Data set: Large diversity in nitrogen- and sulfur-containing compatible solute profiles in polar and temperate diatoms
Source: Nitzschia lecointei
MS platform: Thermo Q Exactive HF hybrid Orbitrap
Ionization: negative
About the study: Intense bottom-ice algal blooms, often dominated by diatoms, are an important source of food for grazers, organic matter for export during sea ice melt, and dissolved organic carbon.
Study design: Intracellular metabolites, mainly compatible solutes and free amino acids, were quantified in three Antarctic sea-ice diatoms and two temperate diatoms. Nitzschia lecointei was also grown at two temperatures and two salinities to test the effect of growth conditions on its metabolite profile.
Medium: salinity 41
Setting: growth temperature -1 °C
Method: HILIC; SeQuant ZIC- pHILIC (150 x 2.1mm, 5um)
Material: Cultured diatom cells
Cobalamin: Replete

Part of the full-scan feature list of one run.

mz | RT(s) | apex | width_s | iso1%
90.009 | 1104 | 3.5e5 | 7 | -
61.027 | 1104 | 3.2e5 | 21 | -
113.035 | 1104 | 2.1e5 | 26 | -
134.981 | 1104 | 1.9e5 | 21 | -
190.073 | 1104 | 1.7e5 | 58 | -
96.056 | 1104 | 1.7e5 | 23 | -
173.083 | 1104 | 1.7e5 | 19 | -
201.078 | 1104 | 1.4e5 | 19 | -
61.115 | 1105 | 6.6e5 | 36 | -
60.869 | 1105 | 6.3e5 | 45 | -
166.054 | 1105 | 1.1e5 | 9 | -
85.028 | 1105 | 1.1e5 | 6 | -
118.941 | 1105 | 1.1e5 | 28 | -
60.967 | 1106 | 7.1e5 | 16 | -
140.965 | 1106 | 3.3e5 | 59 | -
174.067 | 1106 | 1.8e5 | 8 | -
114.935 | 1106 | 1.4e5 | 29 | -
119.060 | 1106 | 1.1e5 | 11 | -
60.979 | 1107 | 2.4e5 | 30 | -
138.030 | 1107 | 1.2e5 | 7 | -
256.946 | 1107 | 9.9e4 | 7 | -
72.992 | 1108 | 1.4e5 | 21 | -
141.018 | 1108 | 8.7e4 | 7 | -
61.002 | 1109 | 6.6e5 | 8 | -
110.024 | 1109 | 1.2e5 | 6 | -
61.008 | 1110 | 1.5e5 | 18 | -
112.998 | 1112 | 1.4e5 | 22 | -
95.979 | 1112 | 8.5e4 | 10 | -
249.970 | 1113 | 1.3e5 | 8 | -
91.021 | 1113 | 1.2e5 | 11 | -
113.023 | 1113 | 9.3e4 | 10 | -
60.957 | 1116 | 3.2e5 | 7 | -
107.024 | 1117 | 4.8e5 | 5 | -
93.008 | 1117 | 1.9e5 | 9 | -
123.019 | 1117 | 1.8e5 | 25 | -
100.039 | 1117 | 1.7e5 | 88 | -
140.046 | 1117 | 1.7e5 | 22 | -
84.008 | 1117 | 1.5e5 | 13 | -
166.061 | 1117 | 1.4e5 | 16 | -
100.003 | 1117 | 1.4e5 | 15 | -
133.059 | 1117 | 1.3e5 | 7 | -
165.040 | 1117 | 1.1e5 | 13 | -
127.050 | 1118 | 1.3e5 | 9 | -
99.008 | 1118 | 1.2e5 | 14 | -
157.012 | 1118 | 1.0e5 | 11 | -
184.062 | 1118 | 9.6e4 | 6 | -
164.082 | 1118 | 9.4e4 | 9 | -
61.004 | 1119 | 3.1e5 | 29 | -
143.107 | 1120 | 1.4e5 | 14 | -
87.019 | 1120 | 1.4e5 | 27 | -
87.044 | 1120 | 9.7e4 | 9 | -
112.039 | 1121 | 1.2e5 | 16 | -
178.059 | 1121 | 1.0e5 | 15 | -
61.027 | 1122 | 3.2e5 | 16 | -
141.001 | 1122 | 1.4e5 | 71 | -
337.907 | 1122 | 1.4e5 | 17 | -
174.101 | 1122 | 1.2e5 | 10 | -
72.992 | 1123 | 2.1e5 | 25 | -
249.970 | 1123 | 1.2e5 | 19 | -
311.068 | 1124 | 1.3e5 | 15 | -
88.003 | 1124 | 1.3e5 | 7 | -
196.057 | 1124 | 1.2e5 | 26 | -
216.089 | 1125 | 2.1e5 | 16 | -
108.056 | 1125 | 1.7e5 | 12 | -
229.062 | 1125 | 1.6e5 | 19 | -
133.059 | 1125 | 1.2e5 | 6 | -
191.057 | 1125 | 1.1e5 | 6 | -
110.024 | 1125 | 9.6e4 | 7 | -
61.998 | 1126 | 2.1e5 | 11 | -
89.013 | 1126 | 1.7e5 | 12 | -
114.055 | 1126 | 1.2e5 | 19 | -
113.023 | 1126 | 1.0e5 | 5 | -
156.077 | 1128 | 2.3e5 | 27 | -
253.077 | 1128 | 2.0e5 | 29 | -
271.075 | 1128 | 1.7e5 | 21 | -
174.107 | 1129 | 5.1e5 | 30 | -
61.027 | 1129 | 3.1e5 | 19 | -
107.037 | 1129 | 1.4e5 | 18 | -
89.023 | 1129 | 1.2e5 | 11 | -
61.009 | 1130 | 1.8e5 | 10 | -
115.039 | 1130 | 1.4e5 | 32 | -
114.935 | 1130 | 9.7e4 | 15 | -
227.426 | 1131 | 2.1e5 | 56 | -
213.084 | 1131 | 3.3e5 | 31 | -
115.075 | 1132 | 1.2e5 | 17 | -
61.002 | 1133 | 3.7e5 | 9 | -
89.013 | 1135 | 2.2e5 | 10 | -
195.086 | 1135 | 2.0e5 | 43 | -
135.055 | 1135 | 1.6e5 | 15 | -
210.078 | 1135 | 1.5e5 | 10 | -
110.043 | 1135 | 1.2e5 | 6 | -
191.057 | 1135 | 9.9e4 | 6 | -
61.017 | 1137 | 5.3e5 | 5 | -
90.009 | 1137 | 3.8e5 | 9 | -
213.074 | 1137 | 2.1e5 | 11 | -
184.062 | 1138 | 1.6e5 | 5 | -
60.974 | 1138 | 1.4e5 | 11 | -
166.054 | 1138 | 1.1e5 | 5 | -
142.040 | 1138 | 9.3e4 | 6 | -
151.050 | 1138 | 9.2e4 | 10 | -
60.978 | 1139 | 2.7e5 | 12 | -
173.046 | 1139 | 2.4e5 | 30 | -
179.057 | 1139 | 1.2e5 | 13 | -
115.039 | 1139 | 1.2e5 | 10 | -
122.024 | 1139 | 1.2e5 | 17 | -
151.062 | 1139 | 1.0e5 | 22 | -
127.050 | 1139 | 9.6e4 | 5 | -
135.030 | 1139 | 8.7e4 | 7 | -
166.061 | 1140 | 1.5e5 | 8 | -
337.907 | 1140 | 1.4e5 | 11 | -
138.019 | 1140 | 8.6e4 | 8 | -
152.046 | 1141 | 2.3e5 | 28 | -
110.024 | 1141 | 1.4e5 | 21 | -
94.992 | 1141 | 1.2e5 | 8 | -
61.005 | 1142 | 2.2e5 | 8 | -
136.939 | 1142 | 1.3e5 | 7 | -
60.967 | 1142 | 5.9e5 | 7 | -
150.030 | 1142 | 1.4e5 | 25 | -
283.637 | 1142 | 8.1e4 | 7 | -
60.957 | 1143 | 2.8e5 | 16 | -
73.028 | 1143 | 1.4e5 | 16 | -
157.012 | 1143 | 9.9e4 | 9 | -
89.023 | 1146 | 1.2e5 | 14 | -
90.009 | 1147 | 4.8e5 | 8 | -
133.051 | 1147 | 4.6e5 | 28 | -
120.019 | 1147 | 1.5e5 | 7 | -
191.093 | 1147 | 1.0e5 | 6 | -
108.019 | 1148 | 3.6e5 | 7 | -
94.029 | 1148 | 2.2e5 | 13 | -
112.039 | 1148 | 1.1e5 | 13 | -
66.009 | 1149 | 4.7e5 | 12 | -
160.062 | 1149 | 1.3e5 | 8 | -
115.039 | 1150 | 1.2e5 | 6 | -
228.089 | 1151 | 1.8e5 | 12 | -
84.019 | 1151 | 1.6e5 | 10 | -
108.039 | 1151 | 1.4e5 | 17 | -
76.003 | 1151 | 1.4e5 | 7 | -
188.057 | 1151 | 1.3e5 | 9 | -
201.078 | 1152 | 1.7e5 | 35 | -
123.901 | 1152 | 9.9e4 | 6 | -
101.060 | 1152 | 9.1e4 | 10 | -
166.061 | 1153 | 2.3e5 | 14 | -
140.046 | 1153 | 1.7e5 | 15 | -
138.030 | 1153 | 1.6e5 | 31 | -
110.043 | 1153 | 1.6e5 | 14 | -
139.050 | 1153 | 1.5e5 | 21 | -
133.059 | 1153 | 1.1e5 | 19 | -
119.060 | 1153 | 1.1e5 | 25 | -
157.051 | 1153 | 4.8e5 | 22 | -
60.957 | 1153 | 2.8e5 | 25 | -
172.062 | 1153 | 2.1e5 | 40 | -
173.083 | 1153 | 1.6e5 | 25 | -
135.055 | 1153 | 1.5e5 | 26 | -
205.073 | 1153 | 1.0e5 | 11 | -
213.074 | 1154 | 2.1e5 | 9 | -
61.010 | 1154 | 1.6e5 | 9 | -
210.078 | 1154 | 1.3e5 | 10 | -
91.021 | 1155 | 1.4e5 | 14 | -
161.082 | 1155 | 1.0e5 | 27 | -
99.008 | 1156 | 1.5e5 | 15 | -
193.073 | 1156 | 1.1e5 | 13 | -
94.992 | 1157 | 9.6e4 | 16 | -
60.984 | 1158 | 7.1e5 | 8 | -
61.004 | 1158 | 3.9e5 | 5 | -
114.935 | 1158 | 1.3e5 | 29 | -
249.970 | 1158 | 1.2e5 | 32 | -
115.075 | 1159 | 1.4e5 | 10 | -
60.869 | 1160 | 5.5e5 | 36 | -
115.003 | 1161 | 1.1e5 | 20 | -
585.323 | 1162 | 1.2e5 | 13 | -
100.003 | 1162 | 1.1e5 | 12 | -
85.028 | 1162 | 7.9e4 | 10 | -
88.003 | 1163 | 1.7e5 | 16 | -
118.941 | 1163 | 1.1e5 | 27 | -
60.979 | 1164 | 2.6e5 | 21 | -
337.907 | 1166 | 1.6e5 | 21 | -
61.004 | 1166 | 2.8e5 | 9 | -
115.039 | 1166 | 1.5e5 | 9 | -
114.055 | 1166 | 1.2e5 | 24 | -
61.027 | 1167 | 3.2e5 | 15 | -
87.019 | 1167 | 2.0e5 | 36 | -
165.019 | 1167 | 1.1e5 | 32 | -
227.425 | 1168 | 1.9e5 | 8 | -
61.010 | 1168 | 1.8e5 | 37 | -
256.947 | 1169 | 1.1e5 | 18 | -
108.056 | 1170 | 1.4e5 | 19 | -
160.051 | 1171 | 2.2e5 | 8 | -
112.998 | 1171 | 1.8e5 | 95 | -
118.040 | 1172 | 7.3e5 | 4 | -
157.051 | 1172 | 7.0e5 | 4 | -
150.066 | 1172 | 6.9e5 | 4 | -
108.019 | 1172 | 6.7e5 | 4 | -
82.040 | 1172 | 6.6e5 | 4 | -
111.055 | 1172 | 6.1e5 | 5 | -
99.019 | 1172 | 6.1e5 | 5 | -
171.067 | 1172 | 6.0e5 | 4 | -
159.067 | 1172 | 6.0e5 | 4 | -
149.046 | 1172 | 5.7e5 | 6 | -
123.055 | 1172 | 5.7e5 | 4 | -
125.035 | 1172 | 5.6e5 | 4 | -
